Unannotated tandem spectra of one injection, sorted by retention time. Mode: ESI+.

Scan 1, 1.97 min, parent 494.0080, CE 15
peak,m/z (Th),intensity
1,85.0470,56
2,110.0706,81
3,163.0472,54
4,171.1723,59
5,181.0612,65
6,195.1266,67
7,210.1462,54
8,219.1127,75
9,254.7328,54
10,260.7690,54
11,262.1198,74
12,282.8134,70
13,309.1197,65
14,338.1932,55
15,356.1912,54
16,379.7447,54
17,411.2142,100
18,413.1577,58
19,414.7398,65
20,437.0824,58
21,437.2416,68
22,466.2107,55

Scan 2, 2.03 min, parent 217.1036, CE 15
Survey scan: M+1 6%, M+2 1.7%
peak,m/z (Th),intensity
1,118.9222,100
2,120.9572,29
3,124.0752,43
4,127.9120,31
5,128.9404,66
6,130.0331,31
7,131.9324,39
8,132.0807,38
9,132.9054,54
10,133.0893,28
11,136.9310,82
12,138.9574,39
13,143.0716,25
14,154.0647,44
15,161.0688,33
16,166.9180,49
17,168.1192,67
18,169.0168,77
19,171.8586,25
20,190.0302,33
21,196.8589,48
22,205.9897,30

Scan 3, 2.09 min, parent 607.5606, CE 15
peak,m/z (Th),intensity
1,110.0721,49
2,129.1049,100
3,130.0540,57
4,130.0973,47
5,153.0687,44
6,155.0490,42
7,171.0774,48
8,195.0860,39
9,237.1250,47
10,257.1603,41
11,326.0855,37
12,331.2096,40
13,355.1822,36
14,414.1962,54
15,484.2144,38
16,508.3166,38
17,561.8383,46
18,565.1826,43
19,567.2879,52
20,599.3213,37
21,600.9304,52
22,602.6017,44

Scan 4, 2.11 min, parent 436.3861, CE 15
peak,m/z (Th),intensity
1,85.0594,46
2,108.0822,46
3,110.0703,64
4,111.0541,56
5,130.0654,51
6,142.0953,50
7,146.9777,55
8,171.9856,44
9,186.9793,56
10,201.1091,49
11,203.0627,62
12,205.1390,44
13,239.1158,50
14,242.1172,44
15,251.1919,56
16,296.2895,54
17,302.9875,65
18,335.1147,100
19,347.0363,47
20,361.3736,50
21,391.1815,45
22,427.6913,63

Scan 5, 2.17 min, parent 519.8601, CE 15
peak,m/z (Th),intensity
1,104.0558,46
2,110.0688,80
3,110.0723,95
4,121.0857,78
5,131.9125,53
6,146.0585,52
7,159.0945,52
8,160.0719,56
9,171.1147,43
10,177.1022,78
11,217.1094,48
12,236.1217,71
13,247.1181,44
14,321.1194,46
15,325.1362,47
16,374.3303,44
17,386.7179,48
18,423.3873,100
19,456.1573,44
20,463.3737,70
21,467.2792,60
22,485.7429,89

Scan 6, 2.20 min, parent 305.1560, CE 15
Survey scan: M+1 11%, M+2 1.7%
peak,m/z (Th),intensity
1,84.9612,1
2,113.0323,1
3,121.9954,1
4,127.9936,1
5,132.1066,1
6,147.0056,1
7,155.0612,2
8,160.0774,1
9,190.9657,1
10,207.8831,1
11,209.8740,5
12,211.1709,1
13,217.9845,2
14,227.8864,1
15,229.8672,1
16,244.9003,1
17,248.9044,1
18,269.0134,1
19,279.8389,1
20,287.0987,2
21,292.2668,1
22,305.1561,100

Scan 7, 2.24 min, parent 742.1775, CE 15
peak,m/z (Th),intensity
1,101.0698,25
2,137.9645,30
3,225.1015,31
4,259.1607,32
5,566.0368,26
6,582.0229,32
7,613.3633,23
8,627.3159,24
9,679.5448,58
10,705.1572,100
11,708.5622,24
12,708.5776,32
13,709.1506,25
14,709.1643,28
15,709.1810,30
16,714.7072,29
17,717.6141,24
18,726.0370,26
19,732.0474,28
20,732.6143,28
21,738.9752,24
22,742.1880,35

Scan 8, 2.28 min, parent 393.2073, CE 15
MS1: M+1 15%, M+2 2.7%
peak,m/z (Th),intensity
1,393.2072,100

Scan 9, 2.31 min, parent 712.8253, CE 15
peak,m/z (Th),intensity
1,120.0798,41
2,181.0605,67
3,228.1189,54
4,324.1686,54
5,496.9258,52
6,500.2249,41
7,505.2180,78
8,594.6179,63
9,595.7971,45
10,598.5126,52
11,613.7528,64
12,615.6091,72
13,650.6601,40
14,662.1050,41
15,664.5534,44
16,668.9141,46
17,675.5291,56
18,679.1346,48
19,682.7366,76
20,696.8594,38
21,697.6415,42
22,697.9352,100

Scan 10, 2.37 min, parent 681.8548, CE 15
peak,m/z (Th),intensity
1,86.0721,40
2,129.1036,58
3,349.0728,43
4,411.2725,38
5,439.7514,39
6,541.2826,40
7,553.9453,45
8,562.5172,72
9,564.0363,40
10,566.6143,47
11,573.7169,71
12,574.0377,39
13,607.2800,62
14,621.6477,50
15,625.9695,100
16,629.0952,47
17,632.5580,45
18,635.2534,38
19,647.2917,98
20,668.7020,52
21,672.2661,41
22,675.8653,40

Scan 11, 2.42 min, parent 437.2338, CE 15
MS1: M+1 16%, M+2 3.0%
peak,m/z (Th),intensity
1,437.2341,100

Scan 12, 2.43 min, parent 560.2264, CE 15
peak,m/z (Th),intensity
1,72.0817,50
2,84.0740,39
3,99.0625,31
4,102.0547,34
5,112.0754,54
6,125.0811,31
7,129.1018,61
8,171.0728,88
9,190.0774,42
10,209.0905,31
11,268.1032,56
12,285.1528,35
13,385.1351,35
14,444.2236,32
15,474.0638,35
16,501.1982,43
17,509.1118,37
18,535.2316,37
19,543.2535,43
20,554.7773,37
21,555.2173,100
22,560.2184,44

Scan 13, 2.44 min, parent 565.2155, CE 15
peak,m/z (Th),intensity
1,72.0808,60
2,86.0984,45
3,125.1177,47
4,129.1014,86
5,136.0824,50
6,165.1041,65
7,213.1205,40
8,231.1136,48
9,271.0294,47
10,292.7909,52
11,306.1922,49
12,309.1291,42
13,342.8396,55
14,448.6786,42
15,463.7046,45
16,470.2025,98
17,474.4880,59
18,496.7917,54
19,501.2766,55
20,509.6701,100
21,530.8792,40
22,560.2521,55

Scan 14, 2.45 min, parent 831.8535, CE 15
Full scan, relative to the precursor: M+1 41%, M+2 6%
peak,m/z (Th),intensity
1,102.0547,15
2,323.1598,14
3,338.2138,14
4,477.9164,18
5,546.6351,14
6,595.9130,17
7,633.1909,13
8,650.3765,19
9,666.6630,22
10,702.2101,13
11,712.2263,17
12,719.3726,20
13,724.3164,14
14,727.0613,15
15,757.7397,18
16,793.2645,55
17,793.2800,12
18,793.7713,37
19,794.4248,20
20,814.1906,26
21,821.5294,39
22,831.8541,100

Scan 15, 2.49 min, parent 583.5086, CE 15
peak,m/z (Th),intensity
1,110.0696,9
2,242.1968,6
3,326.1681,6
4,329.2329,12
5,357.2212,14
6,525.2682,5
7,536.0786,6
8,538.2930,14
9,541.0305,7
10,550.0286,9
11,559.7877,6
12,560.8934,11
13,561.0889,10
14,561.6882,5
15,576.6982,8
16,576.9045,7
17,579.7072,14
18,579.8952,6
19,579.9111,9
20,580.1115,8
21,580.2957,11
22,583.5117,100

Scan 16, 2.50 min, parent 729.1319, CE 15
peak,m/z (Th),intensity
1,120.0833,6
2,319.6562,5
3,465.6972,5
4,660.3769,5
5,663.8360,5
6,688.0995,5
7,689.9630,6
8,696.6293,7
9,715.0447,5
10,718.1216,6
11,720.8750,7
12,724.3649,7
13,724.3831,8
14,724.6248,19
15,724.6348,8
16,724.8734,13
17,724.8873,17
18,725.1217,25
19,725.1459,12
20,726.1205,7
21,727.6122,5
22,729.1323,100

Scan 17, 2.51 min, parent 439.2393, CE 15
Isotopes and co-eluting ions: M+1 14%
peak,m/z (Th),intensity
1,77.0399,5
2,135.9793,4
3,185.1322,7
4,193.0087,4
5,193.1102,8
6,208.8606,4
7,226.8971,6
8,230.8524,5
9,240.1796,5
10,286.2674,9
11,290.9833,7
12,308.8176,6
13,324.7722,5
14,370.8251,6
15,371.3849,4
16,376.9696,4
17,380.8793,5
18,402.0494,6
19,421.7414,7
20,422.9956,11
21,431.6896,8
22,439.2402,100

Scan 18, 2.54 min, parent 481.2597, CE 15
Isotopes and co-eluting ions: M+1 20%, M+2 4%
peak,m/z (Th),intensity
1,481.2597,100

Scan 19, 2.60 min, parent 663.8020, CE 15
peak,m/z (Th),intensity
1,91.0549,81
2,129.1039,73
3,148.0861,43
4,159.0781,38
5,169.1307,41
6,207.1129,59
7,232.1425,41
8,379.9514,50
9,415.0555,42
10,443.3570,47
11,462.1618,42
12,507.2179,54
13,508.7925,97
14,510.6757,45
15,512.8577,54
16,548.1907,59
17,568.7922,74
18,574.9216,45
19,599.3134,43
20,623.3027,39
21,640.3140,39
22,660.3459,100

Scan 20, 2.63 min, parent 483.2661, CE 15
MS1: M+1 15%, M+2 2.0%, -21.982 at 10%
peak,m/z (Th),intensity
1,70.0651,3
2,86.0965,4
3,101.0702,4
4,108.0827,4
5,110.0752,5
6,136.0641,3
7,186.9165,6
8,229.7348,3
9,238.1249,4
10,242.1990,3
11,283.9565,4
12,329.7840,4
13,332.8161,3
14,343.8073,4
15,371.9628,5
16,393.8981,4
17,407.6822,3
18,413.9104,4
19,423.0323,4
20,435.2261,6
21,476.1461,7
22,483.2656,100

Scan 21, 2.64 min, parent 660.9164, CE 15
peak,m/z (Th),intensity
1,86.0971,55
2,94.0688,71
3,110.0717,43
4,126.1350,41
5,157.0654,33
6,181.0966,38
7,242.1480,35
8,342.1851,37
9,360.1808,76
10,402.7785,47
11,420.7219,52
12,444.7252,38
13,485.1913,39
14,496.2248,67
15,505.7928,62
16,541.0284,56
17,544.5264,39
18,556.2886,33
19,594.7944,41
20,620.9645,100
21,622.9622,65
22,627.3273,36

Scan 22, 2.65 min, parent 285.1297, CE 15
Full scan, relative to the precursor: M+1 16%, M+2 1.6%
peak,m/z (Th),intensity
1,114.0665,12
2,132.9054,7
3,142.9453,7
4,154.9784,16
5,162.9864,7
6,167.0839,7
7,173.7903,20
8,192.8712,12
9,204.8576,10
10,207.8779,8
11,209.8712,100
12,210.8730,19
13,210.8820,19
14,225.1428,7
15,227.0166,10
16,227.8847,46
17,229.1024,10
18,245.8919,10
19,263.9057,11
20,272.1167,15
21,278.8491,8
22,285.1302,12

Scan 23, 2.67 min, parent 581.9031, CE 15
peak,m/z (Th),intensity
1,110.0737,35
2,264.2857,55
3,264.3275,40
4,294.0692,44
5,328.6711,58
6,330.1752,35
7,341.7561,39
8,374.8001,35
9,387.1064,35
10,397.8653,47
11,442.8644,52
12,445.2138,47
13,467.3351,39
14,479.7620,38
15,503.8933,55
16,506.1962,34
17,546.6877,100
18,550.2855,42
19,556.2389,40
20,557.4944,66
21,560.8787,47
22,580.3101,69

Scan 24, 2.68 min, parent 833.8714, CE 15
peak,m/z (Th),intensity
1,287.9476,44
2,334.1582,45
3,443.4962,73
4,447.1538,50
5,470.8928,42
6,471.5206,43
7,551.6180,50
8,586.8437,61
9,589.2103,43
10,720.3110,57
11,730.1981,57
12,793.2690,50
13,793.9758,49
14,795.9067,43
15,799.3995,44
16,801.9074,43
17,814.4136,50
18,816.1818,51
19,824.9168,75
20,826.6840,100
21,831.6877,88
22,832.1869,58

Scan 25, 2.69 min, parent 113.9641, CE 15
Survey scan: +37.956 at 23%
peak,m/z (Th),intensity
1,108.7584,54
2,111.3484,100

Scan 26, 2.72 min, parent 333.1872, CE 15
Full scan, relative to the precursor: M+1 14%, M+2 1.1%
peak,m/z (Th),intensity
1,83.9653,7
2,96.0455,8
3,109.8963,7
4,130.0870,8
5,132.9060,9
6,136.0614,7
7,150.8988,7
8,150.9875,7
9,170.0605,8
10,186.1130,9
11,205.0192,7
12,215.8430,10
13,227.1186,8
14,230.8798,15
15,232.8275,12
16,233.1057,7
17,233.8306,14
18,234.8475,8
19,248.8354,6
20,284.2300,8
21,293.8631,9
22,333.1892,100

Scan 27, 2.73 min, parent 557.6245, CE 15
peak,m/z (Th),intensity
1,70.0654,47
2,84.0441,91
3,86.0062,49
4,86.0961,58
5,110.0705,60
6,155.1224,74
7,159.0932,48
8,213.1084,62
9,227.0987,52
10,250.1274,49
11,254.0968,51
12,283.1354,53
13,360.7006,55
14,361.1983,70
15,374.7197,61
16,382.9023,51
17,414.2116,52
18,420.9138,84
19,460.1907,100
20,520.2572,71
21,538.2968,48
22,545.8841,75

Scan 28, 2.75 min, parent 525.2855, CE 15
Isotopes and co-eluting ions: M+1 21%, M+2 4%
peak,m/z (Th),intensity
1,525.2854,100

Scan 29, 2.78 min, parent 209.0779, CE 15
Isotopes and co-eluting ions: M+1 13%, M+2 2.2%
peak,m/z (Th),intensity
1,70.0636,15
2,84.9597,15
3,99.0863,13
4,102.9545,15
5,110.9759,10
6,111.9741,10
7,120.9550,27
8,122.9726,15
9,128.9599,21
10,132.8984,24
11,132.9053,60
12,134.8987,17
13,136.0792,15
14,149.9072,100
15,150.9143,73
16,153.0648,11
17,167.9196,76
18,168.0401,20
19,168.9261,11
20,169.9041,17
21,170.9928,24
22,192.1022,12

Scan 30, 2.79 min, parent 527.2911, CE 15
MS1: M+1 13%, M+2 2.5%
peak,m/z (Th),intensity
1,110.0728,3
2,136.0758,4
3,144.0447,3
4,145.0168,4
5,189.9278,4
6,241.2847,4
7,249.9917,3
8,265.0960,6
9,309.9399,3
10,332.7620,3
11,352.2591,3
12,393.7477,4
13,402.4733,4
14,406.2964,3
15,408.3002,3
16,474.5583,3
17,478.5234,4
18,489.2434,3
19,503.2894,5
20,512.6077,3
21,522.3131,4
22,527.2922,100

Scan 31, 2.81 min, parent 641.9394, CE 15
peak,m/z (Th),intensity
1,110.0700,20
2,199.1105,23
3,203.0740,18
4,241.1347,20
5,276.1477,25
6,471.3005,32
7,542.3386,30
8,549.8945,43
9,551.5180,19
10,584.7137,46
11,594.2986,20
12,608.7118,19
13,612.5302,24
14,615.9147,34
15,617.5203,30
16,620.8214,22
17,631.5534,20
18,634.9412,38
19,635.5303,21
20,637.3408,36
21,637.8407,24
22,641.9333,100

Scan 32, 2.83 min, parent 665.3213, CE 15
peak,m/z (Th),intensity
1,87.0583,43
2,252.1105,58
3,271.1193,44
4,287.0988,34
5,303.0414,33
6,331.6620,37
7,337.1223,38
8,394.1687,57
9,419.1099,36
10,491.6931,41
11,510.2729,41
12,536.7705,50
13,544.7000,47
14,593.2913,39
15,604.8784,36
16,617.3306,48
17,624.3223,59
18,644.8351,52
19,654.2112,48
20,658.3544,39
21,661.0219,100
22,665.3160,46

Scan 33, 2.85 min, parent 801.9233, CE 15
peak,m/z (Th),intensity
1,84.0443,28
2,197.0986,27
3,389.1772,44
4,425.1942,36
5,531.9026,29
6,641.3336,44
7,666.9589,28
8,675.8126,51
9,684.5908,32
10,706.6300,51
11,730.0626,69
12,731.0909,37
13,746.0328,33
14,747.1518,41
15,747.6728,100
16,750.1712,32
17,754.6364,52
18,759.3317,33
19,769.4067,61
20,771.3339,57
21,779.6522,75
22,801.9280,82

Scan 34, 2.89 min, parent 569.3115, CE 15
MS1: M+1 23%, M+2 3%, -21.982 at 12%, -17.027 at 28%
peak,m/z (Th),intensity
1,569.3108,100

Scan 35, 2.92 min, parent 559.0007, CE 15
peak,m/z (Th),intensity
1,84.0450,100
2,86.0971,99
3,141.1027,93
4,160.0868,52
5,167.0910,48
6,243.1352,55
7,269.1295,79
8,287.1578,77
9,298.7837,44
10,299.1694,48
11,323.1828,44
12,348.0510,56
13,356.1832,54
14,379.8286,55
15,442.3769,54
16,469.0563,77
17,482.7565,55
18,483.7963,45
19,492.3298,69
20,501.2244,45
21,515.1453,45
22,555.7318,61

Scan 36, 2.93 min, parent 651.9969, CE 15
peak,m/z (Th),intensity
1,101.0734,53
2,176.1087,48
3,183.1123,50
4,185.1243,37
5,195.0930,40
6,243.1335,42
7,278.9104,38
8,429.6814,38
9,444.9246,49
10,446.2213,46
11,461.8917,50
12,480.4993,80
13,544.2698,60
14,552.7940,49
15,555.6292,67
16,571.4944,100
17,585.2885,39
18,591.9594,45
19,595.2134,61
20,600.8057,42
21,607.2613,63
22,649.5218,71

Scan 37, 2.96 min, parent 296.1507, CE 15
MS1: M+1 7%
peak,m/z (Th),intensity
1,96.9244,39
2,107.9462,59
3,127.0730,49
4,131.0006,45
5,160.0772,47
6,170.9264,39
7,171.0116,53
8,171.1038,98
9,188.8588,61
10,191.9858,94
11,194.9057,73
12,198.9124,45
13,203.9707,39
14,204.0793,41
15,205.8568,47
16,205.8863,37
17,209.8752,88
18,209.9133,100
19,212.9171,55
20,213.0490,57
21,255.8748,84
22,294.1853,45

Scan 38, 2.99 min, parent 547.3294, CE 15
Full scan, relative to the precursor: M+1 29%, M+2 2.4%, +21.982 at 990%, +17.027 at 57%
peak,m/z (Th),intensity
1,129.1039,43
2,173.0546,23
3,177.1107,23
4,186.0861,27
5,209.1085,25
6,215.1010,33
7,274.9104,24
8,279.0464,24
9,308.0539,33
10,342.7831,22
11,360.1083,30
12,375.2062,24
13,388.7358,44
14,395.7015,26
15,416.8730,54
16,426.4772,100
17,428.3685,45
18,430.8576,25
19,432.1900,30
20,482.7214,28
21,528.9330,31
22,544.4497,24

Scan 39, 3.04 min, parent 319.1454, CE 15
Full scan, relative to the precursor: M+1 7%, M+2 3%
peak,m/z (Th),intensity
1,69.0708,46
2,98.0620,70
3,118.9206,100
4,132.9055,76
5,134.9010,72
6,136.0130,72
7,147.0905,68
8,149.9082,90
9,172.8976,52
10,201.8192,46
11,205.0718,64
12,209.8773,42
13,210.8726,54
14,215.8269,52
15,226.0553,44
16,226.1245,94
17,227.8802,62
18,248.0794,40
19,252.0660,56
20,255.2142,70
21,262.8298,54
22,288.8621,48

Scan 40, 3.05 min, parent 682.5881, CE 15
peak,m/z (Th),intensity
1,86.0985,20
2,121.0417,17
3,185.1661,20
4,234.1015,18
5,300.1888,27
6,304.7620,26
7,340.7873,18
8,429.6955,23
9,461.2511,16
10,483.7244,19
11,500.9341,21
12,504.8998,17
13,521.4866,46
14,530.2855,20
15,552.7686,18
16,553.3031,17
17,573.6964,17
18,606.2823,17
19,607.7955,53
20,623.3250,27
21,626.3012,46
22,682.5875,100

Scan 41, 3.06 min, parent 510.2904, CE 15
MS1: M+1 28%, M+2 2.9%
peak,m/z (Th),intensity
1,105.0321,29
2,120.0816,55
3,138.0935,23
4,142.1090,51
5,150.0652,32
6,169.0992,52
7,173.8323,42
8,233.0290,29
9,247.0583,54
10,275.0992,32
11,321.0932,43
12,323.7600,72
13,345.1740,29
14,345.7628,100
15,356.9154,23
16,365.1461,35
17,393.7558,38
18,405.9367,23
19,435.7279,28
20,449.9478,25
21,461.6961,35
22,487.2542,23

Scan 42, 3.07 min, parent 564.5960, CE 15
peak,m/z (Th),intensity
1,111.0948,54
2,153.1161,100
3,166.9155,44
4,167.0820,31
5,177.1403,31
6,219.1436,44
7,222.0941,31
8,247.1071,66
9,252.1042,43
10,274.8019,56
11,277.0820,39
12,301.1484,44
13,318.1808,51
14,336.8887,56
15,360.2397,46
16,369.8030,46
17,373.8148,33
18,386.7019,61
19,398.6856,67
20,416.2544,39
21,441.8936,59
22,476.7132,34

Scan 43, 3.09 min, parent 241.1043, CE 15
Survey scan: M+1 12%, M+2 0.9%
peak,m/z (Th),intensity
1,54.8973,46
2,72.9372,48
3,83.9644,43
4,123.8687,63
5,123.9230,65
6,129.9269,54
7,132.9967,49
8,135.0397,41
9,138.9470,57
10,141.9591,44
11,144.0013,76
12,144.8645,44
13,147.0808,44
14,155.9485,40
15,156.8861,41
16,156.8915,39
17,175.0692,100
18,177.9582,51
19,199.1669,46
20,199.8553,52
21,202.2477,49
22,224.8353,62

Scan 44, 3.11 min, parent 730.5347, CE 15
peak,m/z (Th),intensity
1,168.0665,20
2,174.1058,22
3,197.1232,24
4,320.3139,22
5,435.2325,24
6,496.2606,28
7,530.1291,21
8,532.3002,23
9,561.2792,29
10,585.5459,44
11,606.0457,50
12,606.7881,31
13,613.3018,41
14,626.9097,47
15,638.0532,28
16,642.9791,32
17,674.6645,35
18,718.0105,21
19,722.7231,21
20,728.5335,32
21,730.5243,100
22,730.5391,45

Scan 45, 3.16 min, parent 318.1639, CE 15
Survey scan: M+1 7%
peak,m/z (Th),intensity
1,99.9422,21
2,118.9204,25
3,120.0121,39
4,124.9878,30
5,135.0807,20
6,139.0089,32
7,145.0513,21
8,150.9135,30
9,167.9193,27
10,167.9571,21
11,173.0811,22
12,199.1084,31
13,213.9400,40
14,227.8821,31
15,228.8102,61
16,233.8291,27
17,248.0673,38
18,260.0640,34
19,261.8858,21
20,307.8405,100
21,312.9601,26
22,318.1623,29

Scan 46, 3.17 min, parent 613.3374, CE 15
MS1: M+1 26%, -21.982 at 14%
peak,m/z (Th),intensity
1,613.3376,100

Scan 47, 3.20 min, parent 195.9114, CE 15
peak,m/z (Th),intensity
1,72.9371,60
2,115.9645,100
3,131.9737,36
4,136.9228,40
5,141.0546,74

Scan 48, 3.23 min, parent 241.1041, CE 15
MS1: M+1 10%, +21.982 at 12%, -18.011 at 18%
peak,m/z (Th),intensity
1,53.9163,61
2,61.9614,57
3,79.0536,49
4,81.9498,65
5,86.0316,49
6,124.9900,100
7,126.9598,94
8,133.9104,69
9,138.1734,57
10,140.8956,51
11,151.9039,59
12,156.9647,47
13,163.0123,59
14,167.9166,49
15,168.2025,67
16,171.2041,73
17,184.0702,53
18,196.1812,98
19,208.9063,57
20,209.8735,51
21,226.2441,49
22,232.8030,69

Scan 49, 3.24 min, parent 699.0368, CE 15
peak,m/z (Th),intensity
1,183.1479,29
2,187.0743,19
3,290.1600,15
4,300.1546,17
5,429.9637,16
6,475.2757,14
7,482.2401,13
8,484.1541,17
9,564.6258,17
10,570.2504,15
11,580.2101,18
12,591.8408,17
13,602.2485,17
14,622.2371,28
15,669.0571,16
16,670.0102,26
17,674.3602,16
18,675.3652,20
19,681.5094,14
20,688.8489,14
21,696.7505,21
22,699.0384,100

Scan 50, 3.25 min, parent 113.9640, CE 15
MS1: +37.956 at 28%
peak,m/z (Th),intensity
1,107.6423,100

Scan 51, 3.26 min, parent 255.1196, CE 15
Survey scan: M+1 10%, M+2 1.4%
peak,m/z (Th),intensity
1,107.9645,30
2,108.9590,38
3,110.9517,32
4,126.0895,42
5,132.9035,100
6,134.9825,25
7,143.8613,51
8,148.9232,83
9,149.9055,46
10,150.9132,22
11,155.8595,45
12,158.9595,30
13,167.1035,30
14,168.8716,30
15,176.8599,36
16,176.8995,24
17,176.9849,25
18,177.8990,34
19,195.9085,28
20,198.1983,25
21,198.9310,83
22,247.8160,28

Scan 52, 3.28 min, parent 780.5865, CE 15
peak,m/z (Th),intensity
1,114.9736,66
2,118.8608,57
3,186.1258,73
4,253.2802,55
5,276.9873,52
6,294.0092,65
7,301.1208,71
8,327.2942,52
9,407.7223,65
10,425.0413,68
11,452.2221,58
12,540.3938,51
13,590.3655,61
14,602.7141,55
15,639.3260,60
16,689.5994,63
17,722.7813,71
18,723.5404,100
19,733.6290,61
20,743.6832,57
21,746.0573,57
22,776.7848,73

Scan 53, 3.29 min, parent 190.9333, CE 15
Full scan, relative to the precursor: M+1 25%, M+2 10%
peak,m/z (Th),intensity
1,68.9830,49
2,72.9344,37
3,107.0461,60
4,116.0532,56
5,132.8955,100
6,132.9023,34
7,132.9083,50
8,134.8912,53
9,135.0481,63
10,143.1701,42
11,145.0481,35
12,147.0798,79

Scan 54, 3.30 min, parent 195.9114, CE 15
peak,m/z (Th),intensity
1,79.0537,33
2,96.9601,32
3,106.9560,33
4,113.9623,26
5,115.9657,20
6,116.0417,44
7,117.9348,24
8,127.9053,36
9,136.9344,100
10,154.9892,23
11,156.9732,59

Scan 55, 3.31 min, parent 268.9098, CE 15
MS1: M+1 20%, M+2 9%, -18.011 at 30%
peak,m/z (Th),intensity
1,72.9400,36
2,79.0557,38
3,84.0830,59
4,112.9016,31
5,118.9216,26
6,125.8785,38
7,130.0791,48
8,154.9783,26
9,156.8943,43
10,169.9272,51
11,177.0663,28
12,180.9200,89
13,188.0531,41
14,188.8811,26
15,190.9285,36
16,192.8683,23
17,204.8732,43
18,205.8815,100
19,210.8788,33
20,220.8782,19
21,220.8831,66

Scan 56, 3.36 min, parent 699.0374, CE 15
peak,m/z (Th),intensity
1,82.8941,32
2,187.0668,39
3,187.1680,46
4,216.9943,29
5,237.0943,29
6,240.1330,49
7,259.1120,29
8,338.1033,34
9,373.4168,73
10,391.0265,31
11,444.4194,40
12,500.3979,31
13,577.6307,31
14,609.8011,32
15,631.6863,28
16,637.3536,44
17,659.3181,39
18,669.0379,40
19,674.3727,76
20,687.3218,31
21,689.3373,47
22,699.0292,100

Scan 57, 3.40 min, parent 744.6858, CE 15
peak,m/z (Th),intensity
1,222.1213,45
2,285.1167,28
3,367.0251,23
4,397.4610,66
5,414.3534,23
6,431.0143,31
7,448.1582,25
8,499.0621,54
9,501.0696,26
10,564.5563,23
11,574.6179,23
12,589.6285,42
13,605.7968,34
14,606.1054,33
15,618.7030,25
16,633.6616,24
17,635.1373,100
18,643.6065,25
19,683.8175,30
20,696.2836,31
21,698.3834,28
22,726.8400,29

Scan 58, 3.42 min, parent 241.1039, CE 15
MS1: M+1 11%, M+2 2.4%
peak,m/z (Th),intensity
1,87.9761,42
2,103.9933,42
3,109.0273,39
4,112.9621,48
5,114.9479,68
6,117.0671,59
7,134.0183,65
8,141.9183,39
9,141.9731,51
10,159.1482,55
11,166.9335,41
12,167.9217,42
13,191.0193,100
14,191.0695,54
15,192.9322,49
16,193.1535,45
17,193.1671,42
18,200.9036,39
19,207.0085,41
20,212.9061,39
21,226.2725,58
22,226.7988,79

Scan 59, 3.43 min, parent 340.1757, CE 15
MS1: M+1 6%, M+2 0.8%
peak,m/z (Th),intensity
1,108.0288,27
2,128.9079,22
3,133.9119,14
4,138.9691,31
5,151.9221,67
6,171.0640,22
7,173.8672,13
8,180.0594,20
9,183.7884,16
10,190.8686,55
11,192.9724,19
12,194.9725,23
13,218.8293,24
14,220.9195,22
15,223.8168,20
16,240.8868,22
17,245.2228,18
18,250.8372,14
19,252.8643,17
20,289.9573,34
21,309.3147,31
22,340.1782,100

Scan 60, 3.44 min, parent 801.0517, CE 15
peak,m/z (Th),intensity
1,83.0611,69
2,197.1637,53
3,229.1340,52
4,279.1091,38
5,296.1147,51
6,297.1158,38
7,402.2050,58
8,403.9964,45
9,517.9157,44
10,551.2574,45
11,590.2697,38
12,621.8135,42
13,641.2938,42
14,653.8065,42
15,654.3191,49
16,671.9761,39
17,677.1927,38
18,744.3512,100
19,757.3538,92
20,791.4984,94
21,795.3903,52
22,797.1600,53

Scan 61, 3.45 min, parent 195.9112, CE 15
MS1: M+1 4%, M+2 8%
peak,m/z (Th),intensity
1,70.9572,33
2,72.9369,28
3,86.9727,96
4,96.0110,48
5,113.9670,42
6,115.0530,43
7,119.1431,51
8,120.9544,100
9,139.9626,32
10,140.8914,70
11,155.9008,57
12,156.8970,28
13,179.9155,53

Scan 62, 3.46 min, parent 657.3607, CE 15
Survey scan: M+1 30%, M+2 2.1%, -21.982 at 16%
peak,m/z (Th),intensity
1,394.4012,1
2,581.9607,1
3,633.8217,1
4,646.3205,1
5,657.3615,100

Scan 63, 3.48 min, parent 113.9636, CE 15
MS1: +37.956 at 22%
peak,m/z (Th),intensity
1,55.0505,43
2,71.9671,39
3,73.0047,57
4,79.0885,47
5,83.0506,34
6,85.0147,47
7,86.9134,100
8,89.9250,59

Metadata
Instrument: Waters SYNAPT G2-S
